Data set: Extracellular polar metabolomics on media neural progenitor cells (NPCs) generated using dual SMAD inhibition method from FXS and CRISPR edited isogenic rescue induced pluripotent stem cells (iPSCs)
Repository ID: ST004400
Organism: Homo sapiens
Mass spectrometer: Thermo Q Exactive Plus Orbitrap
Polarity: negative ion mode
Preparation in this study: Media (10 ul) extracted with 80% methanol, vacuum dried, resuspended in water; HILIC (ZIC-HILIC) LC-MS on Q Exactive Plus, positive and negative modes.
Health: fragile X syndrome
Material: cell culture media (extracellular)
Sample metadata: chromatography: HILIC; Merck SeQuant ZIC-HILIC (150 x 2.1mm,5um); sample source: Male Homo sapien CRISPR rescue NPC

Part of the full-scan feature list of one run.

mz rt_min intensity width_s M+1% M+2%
93.033 4.60 6.4e5 20 - -
116.927 4.60 5.4e5 43 - -
190.017 4.62 1.3e5 20 - -
144.102 4.64 1.1e5 13 - -
129.038 4.64 9.2e4 109 - -
174.961 4.64 7.8e4 34 - -
235.075 4.64 7.6e4 24 - -
110.035 4.67 6.9e5 31 - -
108.019 4.67 6.7e5 7 - -
138.066 4.67 4.5e5 23 - -
94.003 4.67 4.1e5 6 - -
184.062 4.67 4.0e5 6 - -
190.073 4.67 3.4e5 33 - -
76.003 4.67 3.3e5 7 - -
152.046 4.67 3.0e5 7 - -
139.050 4.67 2.9e5 37 - -
120.019 4.67 2.7e5 7 - -
138.030 4.67 2.6e5 29 - -
89.013 4.67 2.3e5 24 - -
130.050 4.67 2.0e5 26 - -
199.062 4.67 2.0e5 7 - -
140.045 4.67 2.0e5 7 - -
199.073 4.67 1.8e5 7 - -
110.043 4.67 1.6e5 40 - -
218.068 4.67 1.4e5 6 - -
164.057 4.67 1.4e5 17 - -
118.004 4.67 1.4e5 50 - -
122.071 4.67 1.3e5 7 - -
84.019 4.67 1.3e5 7 - -
137.071 4.67 1.3e5 4 - -
121.003 4.67 1.1e5 19 - -
93.045 4.67 1.1e5 7 - -
189.041 4.67 1.1e5 12 - -
180.077 4.67 1.1e5 23 - -
160.070 4.67 1.0e5 7 - -
165.066 4.67 9.1e4 80 - -
219.088 4.67 7.8e4 27 - -
251.079 4.67 6.8e4 13 - -
111.044 4.67 5.7e4 7 - -
225.089 4.67 3.6e5 4 - -
150.030 4.69 3.5e5 7 - -
164.046 4.69 3.5e5 23 - -
204.088 4.69 2.4e5 34 - -
98.035 4.69 1.9e5 7 - -
169.051 4.69 1.8e5 7 - -
205.073 4.69 1.7e5 36 - -
115.050 4.69 1.6e5 16 - -
153.030 4.69 1.6e5 29 - -
188.093 4.69 1.6e5 14 - -
185.046 4.69 1.5e5 29 - -
203.057 4.69 1.4e5 7 - -
252.100 4.69 1.3e5 6 - -
100.003 4.69 1.3e5 29 - -
136.014 4.69 1.2e5 27 - -
137.046 4.69 1.1e5 9 - -
244.084 4.69 1.0e5 10 - -
141.066 4.69 1.0e5 30 - -
119.043 4.69 9.7e4 17 - -
187.098 4.69 9.2e4 13 - -
220.084 4.69 9.0e4 7 - -
186.041 4.69 6.7e4 13 - -
259.095 4.69 6.7e4 13 - -
181.050 4.71 2.9e5 17 - -
190.036 4.71 1.2e5 27 - -
209.913 4.71 1.0e5 11 - -
94.982 4.71 9.0e4 9 - -
462.174 4.72 6.9e4 10 22 -
103.998 4.74 1.0e5 109 - -
94.976 4.74 1.0e5 6 - -
151.039 4.74 9.9e4 70 - -
164.064 4.76 1.3e5 11 - -
94.992 4.76 9.1e4 27 - -
103.002 4.76 8.8e4 9 - -
150.055 4.76 6.2e4 20 - -
180.066 4.79 3.1e5 17 - -
142.040 4.79 1.7e5 30 - -
148.062 4.79 1.6e5 24 - -
149.035 4.79 1.4e5 21 - -
248.024 4.79 1.2e5 17 - -
170.046 4.79 1.2e5 21 - -
166.075 4.79 1.1e5 13 - -
213.078 4.79 1.1e5 20 - -
172.051 4.79 1.0e5 33 - -
96.044 4.79 1.0e5 27 - -
343.073 4.79 9.1e4 17 - -
215.056 4.79 7.9e4 24 - -
266.090 4.79 7.1e4 25 - -
122.054 4.79 7.1e4 6 - -
238.073 4.79 6.5e4 9 - -
139.039 4.79 5.6e4 7 - -
290.116 4.79 5.6e4 4 - -
243.062 4.79 6.8e5 15 - -
326.125 4.81 2.1e5 32 21 -
192.066 4.81 1.4e5 23 - -
306.058 4.81 1.1e5 13 - -
127.039 4.81 8.8e4 16 - -
186.041 4.81 7.8e4 7 - -
162.055 4.81 6.2e4 6 - -
236.105 4.81 5.9e4 166 - -
408.142 4.81 5.2e5 13 20 3
279.039 4.81 3.1e5 14 8 33
204.064 4.83 1.4e5 23 - -
375.160 4.83 9.4e4 20 23 -
168.049 4.83 8.1e4 9 - -
245.078 4.83 8.0e4 19 - -
229.072 4.83 7.0e4 27 - -
143.070 4.83 6.9e4 10 - -
227.093 4.83 6.1e4 30 - -
280.095 4.83 5.6e4 9 - -
351.133 4.84 5.4e5 18 - -
120.065 4.86 4.1e5 112 - -
172.070 4.86 1.2e5 20 - -
220.084 4.86 7.7e4 8 - -
244.066 4.86 6.0e4 14 - -
416.015 4.88 1.7e5 18 25 11
238.128 4.88 1.5e5 43 6 -
340.033 4.88 1.5e5 14 - -
140.071 4.88 1.4e5 43 - -
398.004 4.88 1.1e5 16 19 -
352.136 4.88 1.1e5 18 - -
215.093 4.88 1.0e5 29 - -
165.068 4.88 9.8e4 10 - -
174.041 4.88 9.5e4 26 - -
136.039 4.88 9.2e4 26 - -
72.008 4.88 9.1e4 19 - -
360.019 4.88 7.0e4 20 14 -
431.169 4.89 7.6e4 17 - -
150.041 4.91 9.4e4 21 - -
99.044 4.91 8.5e4 7 - -
260.071 4.91 6.6e4 40 - -
131.090 4.91 6.1e4 6 - -
292.140 4.91 3.8e5 20 - -
164.057 4.93 1.1e5 11 - -
189.041 4.93 9.9e4 17 - -
94.976 4.93 9.8e4 11 - -
157.086 4.93 9.7e4 19 - -
117.045 4.93 8.0e4 11 - -
95.060 4.93 7.9e4 21 - -
138.055 4.93 5.7e4 6 - -
267.066 4.95 5.2e5 24 - -
411.090 4.95 6.6e4 96 - -
166.017 4.98 2.0e5 96 - -
115.014 4.98 1.9e5 17 - -
104.024 4.98 1.3e5 16 - -
126.019 4.98 1.1e5 19 - -
144.066 4.98 1.0e5 105 - -
121.003 4.98 9.2e4 14 - -
141.029 4.98 8.1e4 6 - -
137.986 4.98 8.1e4 26 - -
170.081 4.98 7.4e4 17 - -
119.043 4.98 7.0e4 9 - -
216.052 4.98 6.5e4 10 - -
117.054 4.98 6.2e4 6 - -
293.144 4.98 5.9e4 16 - -
236.056 4.98 1.7e5 26 - -
139.006 5.00 2.2e5 99 - -
174.040 5.00 8.6e4 17 - -
164.034 5.00 5.6e4 6 - -
239.140 5.01 2.7e5 159 16 -
160.061 5.02 3.9e5 19 - -
208.934 5.02 3.1e5 122 - -
202.108 5.02 2.0e5 21 - -
174.961 5.02 1.2e5 19 - -
136.990 5.02 1.1e5 29 - -
133.991 5.02 9.9e4 27 - -
136.998 5.02 9.6e4 17 - -
175.017 5.02 8.3e4 14 - -
117.927 5.02 7.4e4 7 - -
137.071 5.02 7.0e4 11 - -
170.996 5.05 5.5e5 164 - -
89.049 5.05 3.1e5 9 - -
156.943 5.05 2.5e5 24 - -
253.032 5.05 2.4e5 26 - -
210.931 5.05 1.6e5 99 - -
288.909 5.05 1.2e5 26 - -
212.057 5.05 1.2e5 36 - -
201.089 5.05 9.5e4 21 - -
263.106 5.05 7.8e4 6 - -
251.107 5.07 3.8e5 15 14 -
370.869 5.07 1.4e5 23 - -
162.041 5.07 1.1e5 139 - -
135.038 5.07 9.3e4 23 - -
134.972 5.07 9.0e4 9 - -
311.902 5.07 9.0e4 21 - -
254.104 5.07 8.6e4 9 - -
168.049 5.07 8.2e4 10 - -
221.067 5.07 6.8e4 4 - -
276.085 5.07 5.7e4 10 - -
233.924 5.08 2.6e5 86 - -
292.892 5.10 6.1e5 21 - -
174.954 5.10 5.6e5 24 - -
310.902 5.10 4.4e5 22 - -
158.958 5.10 2.2e5 11 - -
406.903 5.10 1.7e5 52 - -
226.083 5.10 1.5e5 9 - -
336.899 5.10 1.1e5 16 19 -
294.888 5.10 1.1e5 14 - -
79.029 5.10 9.4e4 7 - -
312.899 5.10 6.4e4 23 - -
89.014 5.12 4.9e5 14 - -
